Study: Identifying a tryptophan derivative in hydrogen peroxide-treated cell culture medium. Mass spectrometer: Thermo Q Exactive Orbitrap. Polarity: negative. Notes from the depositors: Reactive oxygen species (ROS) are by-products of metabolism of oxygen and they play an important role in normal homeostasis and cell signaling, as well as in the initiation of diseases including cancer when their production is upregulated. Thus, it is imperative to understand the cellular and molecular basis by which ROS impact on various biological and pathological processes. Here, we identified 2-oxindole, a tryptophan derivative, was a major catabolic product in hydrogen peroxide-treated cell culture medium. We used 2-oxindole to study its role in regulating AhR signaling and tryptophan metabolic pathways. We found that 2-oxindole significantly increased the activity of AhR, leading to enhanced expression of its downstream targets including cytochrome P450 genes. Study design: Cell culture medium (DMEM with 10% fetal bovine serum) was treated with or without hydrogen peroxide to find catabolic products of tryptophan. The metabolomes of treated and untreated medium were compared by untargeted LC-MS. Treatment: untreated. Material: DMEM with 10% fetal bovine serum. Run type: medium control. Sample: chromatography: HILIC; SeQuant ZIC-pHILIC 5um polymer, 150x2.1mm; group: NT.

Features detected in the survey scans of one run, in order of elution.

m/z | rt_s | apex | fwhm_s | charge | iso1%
366.1092 | 641 | 7.4e4 | 13 | - | -
167.8359 | 641 | 7.3e4 | 10 | - | -
169.8328 | 641 | 7.0e4 | 7 | - | -
100.9700 | 641 | 6.8e4 | 34 | - | -
162.8381 | 641 | 6.4e4 | 15 | - | -
80.9157 | 641 | 6.3e4 | 40 | - | -
78.9177 | 641 | 6.1e4 | 25 | - | -
318.1981 | 641 | 5.8e4 | 12 | - | -
700.0768 | 641 | 5.8e4 | 10 | - | -
317.1120 | 641 | 5.1e4 | 16 | - | -
513.1992 | 641 | 5.1e4 | 10 | - | -
302.1012 | 641 | 5.0e4 | 13 | - | -
152.8711 | 641 | 4.9e4 | 10 | - | -
155.0704 | 641 | 4.8e4 | 51 | - | -
698.0806 | 641 | 4.5e4 | 12 | - | -
575.1999 | 641 | 3.9e4 | 8 | - | -
85.0283 | 641 | 3.8e4 | 13 | - | -
322.0490 | 641 | 3.4e4 | 12 | - | -
628.5128 | 641 | 3.2e4 | 16 | - | -
157.1298 | 641 | 2.9e4 | 11 | - | -
279.3429 | 641 | 2.9e4 | 22 | - | -
170.0449 | 641 | 2.8e4 | 13 | - | -
135.0748 | 641 | 2.8e4 | 20 | - | -
151.0156 | 641 | 2.6e4 | 16 | - | -
264.1216 | 641 | 2.2e4 | 8 | - | -
100.5636 | 641 | 2.1e4 | 15 | - | -
134.8650 | 643 | 1.6e5 | 50 | - | -
174.8264 | 643 | 1.6e5 | 15 | - | -
136.8621 | 643 | 1.6e5 | 18 | - | -
215.0911 | 643 | 1.5e5 | 7 | - | -
152.9949 | 643 | 1.2e5 | 15 | - | -
78.9579 | 643 | 1.2e5 | 13 | - | -
176.8253 | 643 | 1.2e5 | 13 | - | -
181.0263 | 643 | 1.1e5 | 13 | - | -
260.9801 | 643 | 1.1e5 | 16 | - | -
166.0380 | 643 | 9.3e4 | 12 | - | -
74.9607 | 643 | 7.2e4 | 17 | - | -
157.0496 | 643 | 6.7e4 | 28 | - | -
175.9962 | 643 | 6.6e4 | 10 | - | -
305.1038 | 643 | 5.8e4 | 10 | - | -
127.0390 | 643 | 5.5e4 | 41 | - | -
220.0279 | 643 | 5.2e4 | 8 | - | -
428.1093 | 643 | 4.8e4 | 10 | - | -
191.9739 | 643 | 4.7e4 | 8 | - | -
237.1242 | 643 | 4.5e4 | 48 | - | -
190.0138 | 643 | 4.4e4 | 12 | - | -
177.9935 | 643 | 3.8e4 | 7 | - | -
146.0237 | 643 | 3.7e4 | 54 | - | -
322.0950 | 643 | 3.6e4 | 8 | - | -
150.0551 | 643 | 3.4e4 | 12 | - | -
138.8591 | 643 | 3.3e4 | 50 | - | -
211.9731 | 643 | 3.2e4 | 12 | - | -
160.0428 | 643 | 3.2e4 | 10 | - | -
231.0982 | 643 | 3.1e4 | 17 | - | -
76.9578 | 643 | 2.9e4 | 13 | - | -
168.0350 | 643 | 2.7e4 | 8 | - | -
187.0607 | 643 | 2.4e4 | 19 | - | -
290.4016 | 643 | 2.3e4 | 8 | - | -
184.0610 | 643 | 2.2e4 | 23 | - | -
226.2666 | 643 | 2.1e4 | 22 | - | -
375.1541 | 644 | 2.0e5 | 10 | - | -
245.0948 | 644 | 1.4e5 | 8 | - | -
197.8072 | 644 | 1.4e5 | 13 | - | -
241.0717 | 644 | 1.3e5 | 13 | - | -
258.9822 | 644 | 1.0e5 | 19 | - | -
195.8102 | 644 | 1.0e5 | 10 | - | -
72.0079 | 644 | 6.9e4 | 11 | - | -
199.8044 | 644 | 6.2e4 | 8 | - | -
175.0602 | 644 | 5.8e4 | 22 | - | -
295.0554 | 644 | 5.1e4 | 10 | - | -
436.1591 | 644 | 4.9e4 | 13 | - | -
88.0029 | 644 | 4.6e4 | 18 | - | -
167.0106 | 644 | 4.5e4 | 15 | - | -
171.0458 | 644 | 4.3e4 | 13 | - | -
540.0549 | 644 | 4.1e4 | 11 | - | -
203.0797 | 644 | 3.1e4 | 11 | - | -
185.0812 | 644 | 2.9e4 | 27 | - | -
130.0581 | 644 | 2.8e4 | 25 | - | -
282.0919 | 644 | 2.6e4 | 8 | - | -
508.3881 | 644 | 2.5e4 | 8 | - | -
131.0833 | 644 | 2.4e4 | 77 | - | -
147.0278 | 644 | 2.4e4 | 21 | - | -
122.0570 | 644 | 2.3e4 | 13 | - | -
300.0855 | 644 | 2.2e4 | 10 | - | -
126.0549 | 644 | 2.1e4 | 31 | - | -
165.6059 | 644 | 2.1e4 | 8 | - | -
158.0300 | 646 | 1.9e5 | 11 | - | -
176.0087 | 646 | 1.6e5 | 13 | - | -
80.9641 | 646 | 1.6e5 | 48 | - | -
663.1008 | 646 | 1.1e5 | 14 | - | -
136.8907 | 646 | 1.1e5 | 11 | - | -
96.9856 | 646 | 9.8e4 | 13 | - | -
143.0704 | 646 | 9.2e4 | 77 | - | -
662.1041 | 646 | 9.0e4 | 11 | - | -
387.1654 | 646 | 6.8e4 | 8 | - | -
171.1382 | 646 | 6.4e4 | 70 | - | -
283.2643 | 646 | 5.8e4 | 50 | - | -
219.0635 | 646 | 5.7e4 | 11 | - | -
178.0058 | 646 | 5.3e4 | 11 | - | -
192.9876 | 646 | 4.9e4 | 13 | - | -
541.0514 | 646 | 4.5e4 | 11 | - | -
136.8608 | 646 | 4.1e4 | 18 | - | -
131.0703 | 646 | 3.6e4 | 76 | - | -
164.0708 | 646 | 3.4e4 | 62 | - | -
113.0597 | 646 | 2.8e4 | 35 | - | -
141.0547 | 646 | 2.5e4 | 14 | - | -
117.9801 | 646 | 2.2e4 | 10 | - | -
115.0520 | 646 | 2.1e4 | 35 | - | -
84.0080 | 648 | 2.0e5 | 16 | - | -
255.9121 | 648 | 1.5e5 | 8 | - | -
174.0077 | 648 | 1.0e5 | 11 | - | -
664.0977 | 648 | 8.8e4 | 13 | - | -
257.9106 | 648 | 8.0e4 | 8 | - | -
91.0389 | 648 | 6.5e4 | 6 | - | -
157.0861 | 648 | 5.6e4 | 62 | - | -
135.8937 | 648 | 4.8e4 | 10 | - | -
218.0664 | 648 | 4.3e4 | 14 | - | -
93.0178 | 648 | 4.2e4 | 16 | - | -
199.1698 | 648 | 3.6e4 | 45 | - | -
140.0319 | 648 | 3.0e4 | 11 | - | -
137.1035 | 648 | 2.9e4 | 53 | - | -
542.0486 | 648 | 2.8e4 | 11 | - | -
228.0639 | 648 | 2.5e4 | 23 | - | -
160.0275 | 648 | 2.4e4 | 10 | - | -
112.0506 | 648 | 2.3e4 | 14 | - | -
215.9405 | 648 | 2.2e4 | 6 | - | -
258.9251 | 648 | 2.2e4 | 6 | - | -
109.0396 | 649 | 1.9e5 | 16 | - | -
143.1068 | 649 | 1.0e5 | 238 | - | -
145.0510 | 649 | 9.9e4 | 10 | - | -
92.0243 | 649 | 9.3e4 | 21 | - | -
158.0425 | 649 | 9.1e4 | 9 | - | -
133.0509 | 649 | 9.1e4 | 6 | - | -
148.0507 | 649 | 8.8e4 | 10 | - | -
122.0348 | 649 | 8.5e4 | 10 | - | -
120.0556 | 649 | 7.7e4 | 6 | - | -
91.0290 | 649 | 7.7e4 | 36 | - | -
121.0509 | 649 | 7.3e4 | 8 | - | -
136.0506 | 649 | 7.1e4 | 16 | - | -
270.0654 | 649 | 6.7e4 | 13 | - | -
134.0349 | 649 | 5.8e4 | 8 | - | -
150.0663 | 649 | 5.6e4 | 8 | - | -
147.0665 | 649 | 4.8e4 | 9 | - | -
121.0396 | 649 | 4.7e4 | 31 | - | -
259.0786 | 649 | 4.4e4 | 8 | - | -
189.0769 | 649 | 4.1e4 | 7 | - | -
149.0461 | 649 | 3.5e4 | 6 | - | -
171.1018 | 649 | 3.4e4 | 59 | - | -
162.0674 | 649 | 3.1e4 | 7 | - | -
188.0201 | 649 | 2.8e4 | 8 | - | -
117.0196 | 649 | 2.5e4 | 17 | - | -
97.0396 | 649 | 2.5e4 | 26 | - | -
95.0240 | 649 | 2.4e4 | 19 | - | -
132.0421 | 649 | 2.4e4 | 13 | - | -
292.0164 | 651 | 1.5e5 | 9 | - | -
259.0911 | 651 | 1.1e5 | 7 | - | -
131.0452 | 651 | 1.1e5 | 14 | - | -
303.1248 | 651 | 8.1e4 | 13 | - | -
271.1025 | 651 | 5.0e4 | 6 | - | -
152.0432 | 651 | 5.0e4 | 11 | - | -
200.0535 | 651 | 3.8e4 | 12 | - | -
89.0083 | 651 | 3.8e4 | 36 | - | -
122.0844 | 651 | 2.5e4 | 51 | - | -
185.1540 | 651 | 2.1e4 | 68 | - | -
164.9794 | 652 | 8.7e4 | 12 | - | -
94.9624 | 652 | 6.3e4 | 22 | - | -
376.1017 | 652 | 6.2e4 | 14 | - | -
310.1257 | 652 | 6.0e4 | 9 | - | -
80.0107 | 652 | 4.1e4 | 98 | - | -
295.1023 | 652 | 2.6e4 | 9 | - | -
200.0408 | 652 | 2.6e4 | 16 | - | -
88.0242 | 652 | 2.1e4 | 15 | - | -
96.9762 | 654 | 1.7e5 | 14 | - | -
212.0204 | 654 | 2.6e4 | 14 | - | -
156.9421 | 654 | 2.6e4 | 25 | - | -
162.0755 | 655 | 4.0e4 | 20 | - | -
211.9307 | 655 | 2.1e4 | 19 | - | -
241.0116 | 657 | 9.3e4 | 11 | - | -
235.9533 | 657 | 5.9e4 | 18 | - | -
232.9244 | 657 | 3.7e4 | 23 | - | -
110.0713 | 657 | 3.4e4 | 18 | - | -
116.9585 | 657 | 3.0e4 | 24 | - | -
140.9646 | 657 | 2.5e4 | 18 | - | -
194.0415 | 657 | 2.2e4 | 11 | - | -
176.0434 | 658 | 1.4e5 | 11 | - | -
165.0565 | 658 | 1.0e5 | 10 | - | -
116.9275 | 658 | 8.6e4 | 13 | - | -
145.0510 | 658 | 7.4e4 | 6 | - | -
94.9961 | 658 | 6.6e4 | 10 | - | -
137.0346 | 658 | 4.7e4 | 36 | - | -
131.0353 | 658 | 4.6e4 | 6 | - | -
268.1039 | 658 | 3.8e4 | 10 | - | -
68.0130 | 658 | 2.8e4 | 18 | - | -
194.9391 | 658 | 2.1e4 | 11 | - | -
115.0754 | 660 | 1.1e5 | 258 | - | -
85.0284 | 660 | 9.8e4 | 23 | - | -
162.0692 | 660 | 9.4e4 | 20 | - | -
153.0160 | 660 | 6.7e4 | 12 | - | -
185.0546 | 660 | 6.3e4 | 14 | - | -
328.0276 | 660 | 5.6e4 | 15 | - | -
